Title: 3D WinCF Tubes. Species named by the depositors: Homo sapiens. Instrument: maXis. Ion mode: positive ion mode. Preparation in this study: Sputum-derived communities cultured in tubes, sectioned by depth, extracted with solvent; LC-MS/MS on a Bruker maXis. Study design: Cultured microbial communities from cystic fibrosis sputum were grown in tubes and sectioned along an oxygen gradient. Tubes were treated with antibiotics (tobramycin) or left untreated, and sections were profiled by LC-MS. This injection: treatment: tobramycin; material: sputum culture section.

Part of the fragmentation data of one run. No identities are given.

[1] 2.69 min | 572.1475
strong (>30%): 152.0562
medium (5-30%): 472.0541 464.8562 380.9686 374.9938 362.1978 354.8208 332.9383 295.0950 282.9064 269.1227 267.1111 260.1173 244.1260 215.1700 207.0760 204.0987 170.1018 148.0420 136.0564 102.0574 81.0296

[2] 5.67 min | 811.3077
strong (>30%): 426.1356 425.1365
medium (5-30%): 634.2368 577.1075 556.1370 548.6013 474.9048 466.9331 429.1195 428.1417 427.1312 423.3494 409.1643 405.2121 387.1864 341.1458 304.9457 291.0930 286.9398 264.9552 251.0857 190.9419

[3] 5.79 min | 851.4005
strong (>30%): 438.1947 437.1964
medium (5-30%): 809.2317 807.9919 676.7274 595.1155 439.1971 437.8357 437.3617 437.2391 437.1247 422.2193 416.2100 412.0111 380.1236 333.9913 291.1746 204.0818 184.0880 164.9282 135.0844 86.0955

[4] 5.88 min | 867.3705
strong (>30%): 453.1666
medium (5-30%): 765.0477 630.8165 609.9725 605.5515 455.1707 455.0888 454.1682 437.1923 287.1213
weak (<5%): 793.6481 709.6544 708.3629 672.9155 457.9898 438.1948 400.9295 396.0922 349.9770 289.9949 213.0204 163.0518

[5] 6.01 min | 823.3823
strong (>30%): 437.1943
medium (5-30%): 786.5026 782.8498 728.0206 724.3245 687.1923 586.1249 453.1788 440.7102 439.1951 438.1929 437.1522 416.2139 415.2108 409.1861 383.0357 217.1135 203.1768 162.0534 119.1046 119.0894 117.0654

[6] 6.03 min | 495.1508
strong (>30%): 437.1922
medium (5-30%): 454.3245 439.2072 438.1992 437.2507 375.1284 368.0892 341.2374 341.0575 338.2585 330.8884 298.9525 293.0871 239.0526 233.0531 198.1504 188.9637 184.1688 145.1179 143.1014 118.0633 80.9455

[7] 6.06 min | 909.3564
strong (>30%): 437.1937
medium (5-30%): 812.1064 773.3290 651.1334 500.2512 500.1890 499.1584 497.1390 496.1649 495.1471 492.1359 491.1257 477.2164 471.1682 445.0441 439.1946 438.1944 437.7772 401.1328 342.1047 203.8375 117.8668

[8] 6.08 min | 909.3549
strong (>30%): 438.1952 437.1940
medium (5-30%): 654.0232 565.1837 500.1641 499.1633 497.1505 496.1592 496.1469 496.1335 495.1537 494.1348 492.1274 491.1331 490.1388 489.1353 471.2127 441.1757 439.2100 436.3105 436.2108 195.0873

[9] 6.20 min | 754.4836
strong (>30%): 438.1942 437.1938
medium (5-30%): 752.5099 686.0885 640.9783 619.3125 600.8322 511.2128 483.9627 469.1180 449.2227 439.2014 437.3922 437.2469 435.9495 411.1160 343.3010 205.0798 184.0699 177.1080 155.0974 146.9823

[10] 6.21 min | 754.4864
strong (>30%): 438.1956 437.1940
medium (5-30%): 673.0041 557.8777 502.7488 498.3238 439.1964 193.9090 184.0730 156.0768
weak (<5%): 751.4750 438.2850 437.2792 437.1330 407.3599 379.8756 355.2293 340.3020 337.2213 200.9559 200.1170 103.1206

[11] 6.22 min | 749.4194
strong (>30%): 437.1938
medium (5-30%): 625.1833 605.5499 593.1629 515.3153 439.1966 438.1966 408.7975 335.2188 331.4061 314.2917 281.1414 211.1477 204.0789 200.9502 184.0707 138.0556 137.1275 119.0837 109.0952 107.9810 97.0262

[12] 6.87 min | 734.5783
strong (>30%): 184.0721
medium (5-30%): 675.0321 647.0466 614.9370 592.6884 556.1793 547.4751 524.2795 513.3406 485.2648 445.2623 419.1634 349.2043 347.3272 340.2616 319.0778 301.1807 288.9502 185.0802 112.1139 112.0845 107.0842

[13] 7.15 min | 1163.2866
strong (>30%): 242.2830
medium (5-30%): 947.2811 922.0061 919.9615 915.5353 911.1438 852.3083 824.4801 781.6156 725.6465 699.2720 513.1875 465.2422 366.1394 244.0919 243.2861 242.1733 240.1297 226.9469 215.9289 212.1511 107.9665

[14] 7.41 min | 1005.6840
strong (>30%): 524.3690
medium (5-30%): 1001.5893 896.9772 735.5646 672.1894 662.6472 644.6414 637.0930 546.3491 527.3854 526.2866 525.3730 508.9987 506.3598 504.2872 492.5094 490.6980 487.2879 482.3347 184.0681 162.0482 104.1034

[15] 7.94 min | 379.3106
strong (>30%): 379.3115
medium (5-30%): 377.2223 370.6951 358.9556 355.2068 344.1190 343.2235 332.1736 321.2297 280.1782 277.1949 236.1175 196.0992 195.0872 184.0691 182.0828 169.0768 156.1388 135.0774

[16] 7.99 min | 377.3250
strong (>30%): 375.3173 343.2201 311.1979 307.2480 296.9077 292.1487 265.1687 251.1594 237.1418 210.9598 209.1045 204.0760 195.1205 195.0899 185.0764 184.0771 182.0804 178.9619 149.0912 147.1196 119.0828 117.0654

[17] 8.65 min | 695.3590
strong (>30%): 659.2860 637.3054 582.2424 581.2421
medium (5-30%): 692.3285 677.2845 638.3003 637.2493 552.5212 551.5144 550.5194 525.2314 393.0839 312.3073 302.1924 239.0498 184.0739 181.1225 147.1100 109.1346 95.0527 86.0992

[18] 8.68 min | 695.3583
strong (>30%): 659.2892 581.2386
medium (5-30%): 675.5226 638.3007 637.3067 583.2488 582.2445 551.5192 550.5381 527.1736 525.1788 393.0793 366.1431 303.1917 281.2706 257.7758 250.7581 186.0757 184.0776 147.1148 126.0565 89.0607

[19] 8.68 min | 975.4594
strong (>30%): 638.3043 637.3041
medium (5-30%): 700.3253 661.3054 660.2905 659.2890 655.3280 654.3271 644.7023 632.6288 630.6205 610.9750 474.9307 383.2185 367.1442 341.9650 339.2942 335.2129 335.1855 296.3463 253.2637 135.1167

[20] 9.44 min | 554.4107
strong (>30%): 552.4001 535.5301 534.5231 412.3856 411.3829 264.2685
medium (5-30%): 551.3859 533.3303 518.4470 517.5330 505.5052 327.2004 282.2789 278.2856 273.2134 265.2694 252.2617 175.0925 155.0081 117.0976 101.0918 79.0556

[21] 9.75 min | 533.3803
strong (>30%): 533.3828
medium (5-30%): 531.8256 530.4213 490.3901 486.4845 480.4702 396.8089 329.2851 295.1600 282.2724 248.1805 233.1669 210.1954 199.1115 196.0991 194.1138 173.1017 155.1072 145.1060 111.0786 105.0696 84.0821

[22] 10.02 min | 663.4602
strong (>30%): 264.2688
medium (5-30%): 661.4594 660.3726 648.6271 630.6099 610.4005 608.3890 608.3198 607.3885 524.5209 523.4943 515.4100 496.2721 311.2928 282.2797 275.1957 265.2649 263.2527 252.2628 149.0379 121.1089 87.0462

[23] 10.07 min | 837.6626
strong (>30%): 837.6586 184.0712
medium (5-30%): 835.2237 833.9948 783.5535 781.5495 780.5488 779.6044 778.6486 777.5880 763.4503 723.4963 493.1679 463.3324 349.2604 341.7450 264.2728 262.2573 242.2818 186.0723 185.0793 146.1449

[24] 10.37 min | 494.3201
strong (>30%): 365.1667 309.1049 253.0429
medium (5-30%): 478.4967 439.8180 433.3231 421.2307 407.7894 405.3242 366.1728 311.1259 310.1065 309.1502 259.1663 254.0713 243.8406 212.2352 189.1608 177.0128 151.1494 147.1180 124.0847

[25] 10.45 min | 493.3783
strong (>30%): 451.3340 433.3212 406.3276 405.3269
medium (5-30%): 493.3762 453.7846 453.3666 452.3352 434.3259 422.2177 407.3347 403.2023 365.1742 318.7867 309.1046 279.2044 276.7717 253.0446 223.1240 159.0788 156.1489 147.1174

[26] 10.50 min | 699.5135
strong (>30%): 184.0728
medium (5-30%): 685.5613 656.5925 561.5009 537.5390 482.3849 464.7106 438.3513 395.2305 337.2754 331.2358 325.2791 284.7126 284.2924 233.1748 203.1287 195.1455 182.1297 157.1588 157.1216 157.0933 88.0431

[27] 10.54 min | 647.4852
strong (>30%): 647.4854
medium (5-30%): 645.4789 628.6078 603.5738 592.5436 509.3826 507.3625 391.2554 379.3722 366.3185 335.2188 314.2777 279.2267 264.3086 264.2670 262.2479 237.1084 204.1727 194.1251 136.0728 133.0910 89.0570

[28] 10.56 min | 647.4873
strong (>30%): 647.4827 645.4704
medium (5-30%): 644.6054 613.6025 609.9985 547.4034 523.3703 507.3669 367.3276 335.2184 333.2118 313.2768 268.1262 264.2703 262.2445 253.0680 229.1085 195.1763 184.0733 161.1212 151.1476 84.0567

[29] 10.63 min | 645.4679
strong (>30%): 645.4727
medium (5-30%): 602.6069 512.2244 467.3758 393.3045 392.2448 367.2554 328.1931 314.2846 313.2719 310.3116 307.1541 305.2549 293.2065 277.2214 215.1439 214.0810 159.1288 151.0663 135.1190 133.1185 111.1164

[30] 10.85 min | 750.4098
strong (>30%): 711.3770 710.3881 709.3854 184.0735
medium (5-30%): 747.5196 712.3882 709.4891 695.5522 606.5560 605.5515 443.2442 300.2991 233.1733 227.1812 203.1255 197.1199 181.1257 175.1273 168.1249 153.1310 124.9988 101.0661

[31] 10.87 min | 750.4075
strong (>30%): 711.3826 710.3857 709.3793
medium (5-30%): 750.4006 712.3809 711.4535 710.3185 708.8358 615.5197 606.5475 605.5400 563.5034 523.3879 383.3360 339.2985 306.1451 203.1290 186.1086 185.0768 184.0745 147.1199 117.0957

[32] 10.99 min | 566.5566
strong (>30%): 310.3089 282.2813 265.2725 264.2690 252.2685
medium (5-30%): 521.5706 392.3522 312.3327 311.3096 309.3306 299.3067 292.3058 283.2839 281.2943 268.2992 266.2843 252.2975 251.1053 237.2375 236.2362 199.1429 133.1005

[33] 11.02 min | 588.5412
strong (>30%): 588.5457
medium (5-30%): 568.4785 545.4036 524.5490 523.2523 478.3254 465.7663 425.3998 417.1885 380.2636 333.2102 265.1660 264.2798 255.1913 233.0095 227.0970 147.1151 136.1170 120.1027 109.1016 89.0590 63.9212

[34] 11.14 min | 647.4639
strong (>30%): 264.2695
medium (5-30%): 645.9106 645.6176 644.6007 644.4692 588.5411 430.2206 425.4018 335.2318 313.2781 309.2065 282.2775 282.1286 265.2682 264.3035 254.2808 184.0695 167.0695 155.1471 150.1322 115.0654 91.0549

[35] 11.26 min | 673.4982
strong (>30%): 673.5031
medium (5-30%): 634.4711 625.0678 616.5823 575.4221 560.9798 557.2524 535.4185 507.4030 420.9716 361.2447 333.1950 324.0249 318.2434 261.1649 185.1275 177.1103 164.1476 157.1213 123.1230 101.0696 100.0709

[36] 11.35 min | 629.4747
strong (>30%): 629.4746
medium (5-30%): 627.7117 626.4373 591.5188 515.3611 388.9688 373.2375 357.1019 318.2114 317.2144 313.2753 303.0227 291.1037 284.2930 279.2843 271.2275 268.2273 177.1347 167.1440 144.1023 103.0360 101.0740

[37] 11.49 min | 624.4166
strong (>30%): 607.3841 552.3229 551.3273 496.2665 495.2677 439.2040
medium (5-30%): 608.3915 513.2727 440.2103 384.1373 354.3790 337.2612 332.2893 313.2752 309.3421 264.2684 263.2590 240.1850 175.1292 153.1279 136.0912 109.0992

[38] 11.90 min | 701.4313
strong (>30%): 646.3708 645.3665 184.0711
medium (5-30%): 698.6091 672.6075 647.3692 631.5240 624.3898 623.3957 576.5020 568.3261 512.2907 497.2789 474.3120 439.1888 385.3466 356.0693 335.2096 333.2087 149.0970 139.0759 125.0032

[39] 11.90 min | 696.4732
strong (>30%): 623.3804 567.3229
medium (5-30%): 694.6230 645.3673 625.3967 624.3931 568.3326 513.2719 512.2737 511.3097 511.2634 507.8028 456.1971 455.1881 400.1943 383.2968 369.3481 367.3312 278.2751 243.1799 149.0921 87.0415

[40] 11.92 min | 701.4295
strong (>30%): 645.3698 184.0726
medium (5-30%): 647.3801 646.3680 645.4517 631.4948 628.8868 627.4021 625.3866 576.5136 513.2597 355.0691 333.2056 300.0606 282.0481 228.1524 215.1614 163.1409 149.0937 132.0998 104.1020 99.0791

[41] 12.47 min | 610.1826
strong (>30%): 356.0688 355.0684 299.0630 266.9954 264.2682 239.0940 147.0654
medium (5-30%): 418.9849 417.0416 416.0474 415.0331 400.9838 344.9658 311.2892 301.0599 285.0104 282.2801 282.0516 281.0496 268.0064 225.0356 149.0445

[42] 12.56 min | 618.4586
strong (>30%): 560.5021
medium (5-30%): 615.5754 565.6411 564.9038 561.5062 560.5651 458.0151 423.3078 392.3110 385.3456 358.0780 336.2578 300.2288 283.2807 283.1101 225.0817 220.1347 204.1070 198.0355 177.1156 82.9427 80.9437

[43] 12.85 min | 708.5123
strong (>30%): 663.4510 608.3944 607.3914 552.3308 551.3263 496.2665 495.2616
medium (5-30%): 705.5513 665.4622 664.4579 663.7684 639.4880 610.4058 609.3943 553.3339 551.4110 550.0778 439.2014 349.2375 283.2910 184.0727 140.9055

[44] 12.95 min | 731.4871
strong (>30%): 688.4495 687.4424 686.4390
medium (5-30%): 728.4776 689.4490 687.5491 685.4253 607.3922 184.0752 133.0840
weak (<5%): 727.4638 686.3335 663.4401 662.5878 661.6008 660.6044 607.0013 596.2746 552.3274 495.2642 400.9974 247.1949

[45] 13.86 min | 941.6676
strong (>30%): 858.4587 838.8338 836.7394 832.6389 824.6336 810.8036 793.6373 760.4146 737.5014 706.8244 692.7057 666.7575 661.9157 659.1518 574.6838 544.6087 400.8460 364.8622 175.0319 167.0511 157.0840 87.1240
